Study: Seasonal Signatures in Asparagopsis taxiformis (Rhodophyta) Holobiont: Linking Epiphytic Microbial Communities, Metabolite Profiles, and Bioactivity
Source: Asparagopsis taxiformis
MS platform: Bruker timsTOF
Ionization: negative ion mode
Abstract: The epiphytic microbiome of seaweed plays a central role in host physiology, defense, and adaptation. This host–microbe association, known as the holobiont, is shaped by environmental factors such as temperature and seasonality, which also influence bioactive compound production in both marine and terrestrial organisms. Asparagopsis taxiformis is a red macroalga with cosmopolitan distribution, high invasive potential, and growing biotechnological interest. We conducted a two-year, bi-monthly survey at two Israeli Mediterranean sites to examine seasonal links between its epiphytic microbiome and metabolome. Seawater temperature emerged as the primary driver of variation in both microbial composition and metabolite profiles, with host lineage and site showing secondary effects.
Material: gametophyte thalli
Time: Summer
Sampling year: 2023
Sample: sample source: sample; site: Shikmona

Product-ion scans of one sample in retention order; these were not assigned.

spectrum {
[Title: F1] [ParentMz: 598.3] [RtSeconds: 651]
M/Z,I
126.9,101
533.4,999
533.4,175
534.4,335
535.3,170
536.4,152
}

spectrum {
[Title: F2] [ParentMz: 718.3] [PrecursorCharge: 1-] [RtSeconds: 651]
M/Z,I
312.3,999
313.3,199
578.3,24
}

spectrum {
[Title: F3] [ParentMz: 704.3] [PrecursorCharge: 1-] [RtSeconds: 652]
M/Z,I
298.9,44
312.3,253
313.3,120
314.3,54
433.3,44
497.6,56
641.6,166
642.6,999
643.6,390
644.6,153
644.6,53
}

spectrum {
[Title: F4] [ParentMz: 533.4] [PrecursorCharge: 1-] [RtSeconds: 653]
M/Z,I
219.1,22
473.4,999
474.4,386
475.4,51
533.4,69
}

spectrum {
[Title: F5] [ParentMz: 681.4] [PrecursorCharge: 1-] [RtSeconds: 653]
M/Z,I
126.9,258
312.3,96
313.1,82
386.1,113
533.4,178
622.5,151
679.5,88
681.4,999
681.6,84
}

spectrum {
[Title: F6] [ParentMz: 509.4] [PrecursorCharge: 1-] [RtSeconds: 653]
M/Z,I
126.9,542
363.2,599
433.3,999
434.3,557
509.3,571
}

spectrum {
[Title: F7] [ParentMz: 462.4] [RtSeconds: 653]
M/Z,I
110.0,74
112.0,762
113.0,61
113.0,160
124.0,113
166.1,984
176.1,73
184.1,734
300.9,97
304.3,68
405.3,69
419.3,77
462.4,999
}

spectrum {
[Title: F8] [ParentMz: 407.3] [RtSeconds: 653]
M/Z,I
323.2,158
389.3,999
390.3,444
407.3,389
}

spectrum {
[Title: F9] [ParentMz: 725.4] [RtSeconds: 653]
M/Z,I
126.9,528
134.9,219
599.2,233
678.4,233
680.6,314
695.4,380
725.4,233
725.4,999
}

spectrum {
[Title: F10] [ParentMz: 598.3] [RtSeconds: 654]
M/Z,I
126.9,118
269.2,52
494.3,65
533.4,999
534.4,212
535.3,56
535.4,270
536.4,95
}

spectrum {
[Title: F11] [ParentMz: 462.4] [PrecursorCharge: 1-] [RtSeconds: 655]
M/Z,I
110.0,28
112.0,915
113.0,41
124.0,96
140.1,75
166.1,730
167.1,86
184.1,567
185.1,125
462.4,999
}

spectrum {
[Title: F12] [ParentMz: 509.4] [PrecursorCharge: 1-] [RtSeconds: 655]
M/Z,I
126.9,829
150.1,999
364.2,735
433.3,773
509.3,754
509.4,773
}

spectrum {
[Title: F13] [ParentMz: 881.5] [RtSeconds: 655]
M/Z,I
126.9,104
235.1,32
253.1,45
301.2,999
302.2,201
506.3,25
537.3,74
538.3,30
821.5,28
822.5,37
879.5,20
881.5,22
}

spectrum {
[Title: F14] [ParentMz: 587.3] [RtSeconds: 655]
M/Z,I
113.0,305
255.2,322
523.3,339
533.3,999
534.4,561
}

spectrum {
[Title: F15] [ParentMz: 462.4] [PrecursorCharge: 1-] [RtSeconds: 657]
M/Z,I
100.5,35
112.0,766
113.0,45
122.1,85
124.0,153
140.1,81
166.1,605
167.1,61
184.1,753
185.1,83
195.1,47
462.4,999
}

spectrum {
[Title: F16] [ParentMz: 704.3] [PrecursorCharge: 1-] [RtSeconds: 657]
M/Z,I
126.9,60
153.0,43
298.3,46
312.3,189
313.3,71
480.5,42
641.6,257
642.5,44
642.6,999
643.6,538
644.6,124
}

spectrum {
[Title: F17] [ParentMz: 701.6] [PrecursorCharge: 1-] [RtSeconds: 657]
M/Z,I
126.9,33
312.3,158
313.3,21
456.3,29
476.3,37
641.6,999
642.6,427
643.6,118
701.5,26
701.5,21
}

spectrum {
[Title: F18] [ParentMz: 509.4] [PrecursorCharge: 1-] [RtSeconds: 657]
M/Z,I
126.9,592
175.1,526
363.2,776
364.2,513
433.3,723
509.3,999
}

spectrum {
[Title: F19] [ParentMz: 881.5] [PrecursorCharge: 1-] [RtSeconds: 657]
M/Z,I
116.9,34
126.9,198
253.1,35
283.2,34
301.2,999
302.2,153
303.2,27
347.2,24
537.3,136
538.3,21
821.5,32
}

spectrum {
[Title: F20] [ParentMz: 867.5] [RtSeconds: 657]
M/Z,I
116.9,167
126.9,898
223.0,84
301.2,999
302.2,216
315.2,92
537.3,101
827.6,92
867.5,202
}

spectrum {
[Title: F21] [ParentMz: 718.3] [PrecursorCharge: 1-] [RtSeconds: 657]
M/Z,I
312.3,999
313.3,159
578.3,33
598.3,23
}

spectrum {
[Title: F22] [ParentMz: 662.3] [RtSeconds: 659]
M/Z,I
126.9,258
363.2,264
364.2,116
531.4,289
601.5,334
602.5,175
617.5,999
618.5,577
}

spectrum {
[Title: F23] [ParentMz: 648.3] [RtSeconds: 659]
M/Z,I
126.9,999
587.5,655
588.5,303
}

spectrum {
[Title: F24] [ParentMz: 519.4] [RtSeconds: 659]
M/Z,I
473.4,999
474.4,651
475.4,141
}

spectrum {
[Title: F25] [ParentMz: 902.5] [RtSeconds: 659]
M/Z,I
116.9,825
126.9,999
902.5,599
}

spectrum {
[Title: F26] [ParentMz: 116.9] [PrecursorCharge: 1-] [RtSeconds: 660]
M/Z,I
100.9,495
116.9,999
}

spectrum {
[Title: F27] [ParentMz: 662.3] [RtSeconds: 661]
M/Z,I
126.9,125
312.3,82
363.2,452
531.4,368
601.5,398
602.5,185
617.5,999
618.5,404
662.5,80
}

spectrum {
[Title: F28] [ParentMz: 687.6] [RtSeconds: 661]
M/Z,I
134.9,170
284.3,151
296.3,132
312.3,198
641.6,999
642.6,619
643.6,192
685.5,119
}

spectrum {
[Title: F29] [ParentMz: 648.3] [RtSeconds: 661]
M/Z,I
126.9,999
311.3,943
587.5,655
}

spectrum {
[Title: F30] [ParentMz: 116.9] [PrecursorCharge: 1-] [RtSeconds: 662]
M/Z,I
100.9,290
116.9,999
}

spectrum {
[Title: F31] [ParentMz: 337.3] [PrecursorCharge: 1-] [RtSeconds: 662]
M/Z,I
337.3,23
337.3,999
}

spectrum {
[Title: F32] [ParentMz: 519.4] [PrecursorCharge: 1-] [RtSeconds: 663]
M/Z,I
387.3,67
473.4,999
474.4,398
475.4,58
}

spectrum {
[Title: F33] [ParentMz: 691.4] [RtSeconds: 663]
M/Z,I
126.9,101
255.2,127
284.3,104
643.6,187
645.5,114
649.4,99
689.5,270
691.4,999
}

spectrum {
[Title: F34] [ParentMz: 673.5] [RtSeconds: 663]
M/Z,I
126.9,163
255.2,80
269.2,122
282.3,122
283.3,225
284.3,103
303.0,78
611.3,112
612.3,97
613.3,76
626.5,72
673.5,999
}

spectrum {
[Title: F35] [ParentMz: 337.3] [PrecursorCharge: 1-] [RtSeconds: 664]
M/Z,I
319.3,5
337.3,6
337.3,999
}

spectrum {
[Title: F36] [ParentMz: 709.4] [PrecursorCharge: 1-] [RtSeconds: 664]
M/Z,I
116.9,58
126.9,123
677.4,999
678.4,343
679.4,107
709.4,158
}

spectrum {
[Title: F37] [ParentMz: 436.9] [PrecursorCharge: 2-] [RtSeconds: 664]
M/Z,I
291.7,146
337.3,446
338.3,999
339.3,249
376.3,166
}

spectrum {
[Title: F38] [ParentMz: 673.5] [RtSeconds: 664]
M/Z,I
126.9,273
255.2,119
269.2,160
282.3,171
283.3,149
284.3,132
337.3,188
673.5,999
673.5,105
}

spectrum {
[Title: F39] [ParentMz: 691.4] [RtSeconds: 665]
M/Z,I
126.9,432
216.8,346
218.8,246
233.8,139
312.3,189
643.6,161
691.4,999
}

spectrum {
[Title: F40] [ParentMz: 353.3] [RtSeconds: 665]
M/Z,I
353.3,999
}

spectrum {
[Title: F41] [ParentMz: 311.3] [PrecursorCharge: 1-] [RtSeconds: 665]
M/Z,I
311.2,9
311.3,999
}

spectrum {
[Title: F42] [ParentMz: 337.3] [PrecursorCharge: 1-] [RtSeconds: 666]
M/Z,I
337.3,999
}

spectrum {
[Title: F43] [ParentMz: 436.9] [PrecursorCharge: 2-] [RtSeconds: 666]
M/Z,I
337.3,660
338.3,999
339.3,401
340.3,91
435.3,168
436.9,82
503.4,142
}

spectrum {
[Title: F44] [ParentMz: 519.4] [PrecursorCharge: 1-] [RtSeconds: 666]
M/Z,I
163.1,67
473.4,999
474.4,537
475.4,90
}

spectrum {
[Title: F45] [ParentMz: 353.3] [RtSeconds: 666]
M/Z,I
256.2,77
353.3,999
}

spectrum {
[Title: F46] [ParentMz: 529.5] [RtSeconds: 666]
M/Z,I
185.1,53
529.4,94
529.5,999
}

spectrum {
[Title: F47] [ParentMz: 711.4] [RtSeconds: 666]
M/Z,I
114.0,176
126.9,497
361.1,285
677.4,416
678.4,212
678.4,606
679.4,357
711.4,384
711.4,999
711.6,172
}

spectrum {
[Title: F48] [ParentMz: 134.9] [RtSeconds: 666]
M/Z,I
134.9,999
}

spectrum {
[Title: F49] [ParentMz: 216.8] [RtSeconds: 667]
M/Z,I
116.9,602
126.9,766
172.8,999
174.8,575
}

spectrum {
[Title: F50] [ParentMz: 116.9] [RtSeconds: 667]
M/Z,I
100.9,321
116.9,999
}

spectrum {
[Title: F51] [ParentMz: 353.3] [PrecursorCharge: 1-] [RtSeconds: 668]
M/Z,I
116.9,50
353.3,54
353.3,999
}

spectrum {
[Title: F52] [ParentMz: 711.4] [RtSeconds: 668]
M/Z,I
116.9,335
126.9,999
255.2,199
361.1,176
364.4,172
678.4,176
679.4,298
711.4,922
}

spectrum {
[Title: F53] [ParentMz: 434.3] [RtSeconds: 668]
M/Z,I
139.0,30
272.4,30
312.3,28
337.3,999
338.3,265
339.3,38
}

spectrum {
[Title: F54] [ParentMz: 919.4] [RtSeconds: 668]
M/Z,I
116.9,54
126.9,999
873.4,21
}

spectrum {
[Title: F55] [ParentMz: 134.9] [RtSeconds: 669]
M/Z,I
134.9,999
}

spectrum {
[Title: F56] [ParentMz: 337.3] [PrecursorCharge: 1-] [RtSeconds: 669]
M/Z,I
241.2,6
337.3,12
337.3,999
337.3,9
}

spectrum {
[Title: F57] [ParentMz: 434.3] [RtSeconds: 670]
M/Z,I
126.9,56
139.0,70
312.3,103
337.3,999
338.3,308
}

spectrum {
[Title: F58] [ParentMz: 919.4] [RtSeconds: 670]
M/Z,I
126.9,999
874.5,22
}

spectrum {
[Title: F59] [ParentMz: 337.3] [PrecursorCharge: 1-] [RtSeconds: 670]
M/Z,I
279.2,7
337.3,999
337.3,8
}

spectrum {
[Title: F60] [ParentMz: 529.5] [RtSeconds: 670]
M/Z,I
185.1,165
529.5,999
}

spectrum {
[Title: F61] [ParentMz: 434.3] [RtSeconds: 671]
M/Z,I
119.0,70
312.3,147
313.3,98
337.3,999
338.3,193
339.3,74
}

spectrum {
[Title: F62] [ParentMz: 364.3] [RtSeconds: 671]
M/Z,I
219.1,151
289.2,90
305.2,999
306.2,119
306.2,131
364.3,297
}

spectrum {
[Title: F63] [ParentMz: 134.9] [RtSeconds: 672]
M/Z,I
134.9,999
}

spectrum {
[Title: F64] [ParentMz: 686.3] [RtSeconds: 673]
M/Z,I
100.9,142
126.9,291
303.2,112
312.3,151
316.9,194
354.3,160
476.3,112
641.6,999
642.6,312
}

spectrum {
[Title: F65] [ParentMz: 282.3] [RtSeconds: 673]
M/Z,I
282.3,999
}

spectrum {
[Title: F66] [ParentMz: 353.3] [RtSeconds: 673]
M/Z,I
353.3,999
}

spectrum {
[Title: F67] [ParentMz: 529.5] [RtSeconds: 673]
M/Z,I
185.1,130
529.5,999
}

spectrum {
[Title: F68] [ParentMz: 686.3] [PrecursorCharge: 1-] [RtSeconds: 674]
M/Z,I
126.9,307
134.9,184
281.2,130
312.3,293
313.3,136
572.1,136
641.6,999
642.6,242
}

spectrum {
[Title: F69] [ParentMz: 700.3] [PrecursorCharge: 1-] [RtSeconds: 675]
M/Z,I
126.9,36
129.1,36
305.0,44
312.3,469
313.3,78
344.0,27
476.3,113
477.3,31
496.3,45
497.3,30
516.3,86
540.3,27
641.6,999
642.6,275
}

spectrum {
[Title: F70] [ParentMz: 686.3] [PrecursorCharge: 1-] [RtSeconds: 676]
M/Z,I
134.9,244
297.3,129
312.3,494
313.3,143
456.3,299
496.3,129
641.6,999
642.6,171
}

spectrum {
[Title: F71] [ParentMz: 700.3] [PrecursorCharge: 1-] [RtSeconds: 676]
M/Z,I
305.0,42
312.3,630
313.3,183
436.3,36
456.3,91
457.3,37
476.3,143
477.3,59
496.3,96
497.3,52
516.3,63
527.4,46
641.6,999
642.6,319
}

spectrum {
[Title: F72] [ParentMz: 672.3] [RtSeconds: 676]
M/Z,I
116.9,26
126.9,31
282.3,999
283.3,231
284.3,22
}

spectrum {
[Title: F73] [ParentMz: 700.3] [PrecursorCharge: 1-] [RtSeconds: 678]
M/Z,I
126.9,65
255.2,49
265.0,35
312.3,999
313.3,230
436.3,44
456.3,91
476.3,218
477.3,69
496.3,173
497.3,44
516.3,125
641.6,896
642.6,258
}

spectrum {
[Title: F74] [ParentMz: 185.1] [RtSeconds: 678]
M/Z,I
160.0,999
}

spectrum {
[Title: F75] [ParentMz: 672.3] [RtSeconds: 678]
M/Z,I
282.3,20
282.3,999
283.3,232
284.3,29
}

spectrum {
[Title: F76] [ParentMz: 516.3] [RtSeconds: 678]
M/Z,I
130.9,999
213.0,863
473.4,885
}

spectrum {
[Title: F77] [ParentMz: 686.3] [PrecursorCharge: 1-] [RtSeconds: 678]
M/Z,I
134.9,144
312.3,192
312.3,605
313.3,168
456.3,147
476.3,192
516.3,240
641.6,999
642.6,356
}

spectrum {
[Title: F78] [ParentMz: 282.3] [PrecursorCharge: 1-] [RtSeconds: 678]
M/Z,I
281.2,537
282.3,999
}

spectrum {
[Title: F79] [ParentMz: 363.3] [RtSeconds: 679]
M/Z,I
305.2,673
363.3,999
}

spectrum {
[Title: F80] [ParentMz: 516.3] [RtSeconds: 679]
M/Z,I
353.3,999
437.3,999
}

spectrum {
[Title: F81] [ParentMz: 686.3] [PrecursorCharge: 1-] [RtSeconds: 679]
M/Z,I
126.9,185
305.0,151
312.3,999
313.3,262
359.2,128
476.3,158
496.3,172
516.3,151
641.6,780
642.6,306
}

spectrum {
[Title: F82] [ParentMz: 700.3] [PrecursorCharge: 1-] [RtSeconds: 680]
M/Z,I
265.0,89
305.0,73
312.3,999
313.3,86
313.3,157
314.3,41
456.3,56
476.3,128
477.3,74
496.3,132
516.3,142
540.3,41
641.6,697
642.6,168
}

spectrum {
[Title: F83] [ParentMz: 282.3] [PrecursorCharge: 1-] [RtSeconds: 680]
M/Z,I
281.2,749
282.3,716
282.3,999
}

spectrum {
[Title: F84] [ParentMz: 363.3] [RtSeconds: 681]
M/Z,I
305.2,321
363.3,999
}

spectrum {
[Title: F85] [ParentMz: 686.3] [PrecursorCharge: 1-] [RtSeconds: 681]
M/Z,I
126.9,122
312.3,787
313.3,344
476.3,122
477.2,122
641.6,999
642.6,145
642.6,129
669.4,170
}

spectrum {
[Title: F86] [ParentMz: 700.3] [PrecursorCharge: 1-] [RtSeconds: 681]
M/Z,I
126.9,59
255.2,56
305.0,47
312.3,999
405.0,78
456.3,151
476.3,140
496.3,97
497.3,80
516.3,173
517.3,50
540.3,100
641.6,945
642.6,208
}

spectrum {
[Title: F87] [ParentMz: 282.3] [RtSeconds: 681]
M/Z,I
282.3,999
}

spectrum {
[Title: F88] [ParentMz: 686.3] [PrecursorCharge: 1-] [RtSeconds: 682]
M/Z,I
126.9,450
312.3,779
313.3,205
476.3,190
496.3,270
641.1,200
641.5,215
641.6,999
642.6,370
}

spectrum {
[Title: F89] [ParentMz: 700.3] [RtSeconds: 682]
M/Z,I
126.9,103
239.0,59
255.2,56
265.0,82
305.0,85
312.3,999
313.3,165
456.3,118
476.3,133
496.3,145
516.3,127
641.6,779
642.5,87
642.6,312
}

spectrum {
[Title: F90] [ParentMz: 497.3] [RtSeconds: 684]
M/Z,I
103.2,610
363.2,519
363.2,908
364.2,999
365.2,739
434.3,947
}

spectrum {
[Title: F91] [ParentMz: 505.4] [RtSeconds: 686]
M/Z,I
126.9,300
177.1,357
371.3,853
427.4,999
}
